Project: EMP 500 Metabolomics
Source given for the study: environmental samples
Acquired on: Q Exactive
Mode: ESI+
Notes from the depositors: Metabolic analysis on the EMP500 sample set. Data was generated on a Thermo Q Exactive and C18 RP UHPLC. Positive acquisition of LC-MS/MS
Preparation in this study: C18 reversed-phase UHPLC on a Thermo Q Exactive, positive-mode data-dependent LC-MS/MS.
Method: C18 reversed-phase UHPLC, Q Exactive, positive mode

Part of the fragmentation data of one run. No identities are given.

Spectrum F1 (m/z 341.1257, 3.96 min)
over 25%:
341.1262 198.0524
5 to 25%:
144.0807
up to 5%:
199.0562 166.0627

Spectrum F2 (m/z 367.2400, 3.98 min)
over 25%:
367.2452
5 to 25%:
80.9482
up to 5%:
268.3100 144.0813

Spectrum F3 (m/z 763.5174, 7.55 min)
over 25%:
101.0710 59.0608
5 to 25%:
60.0448
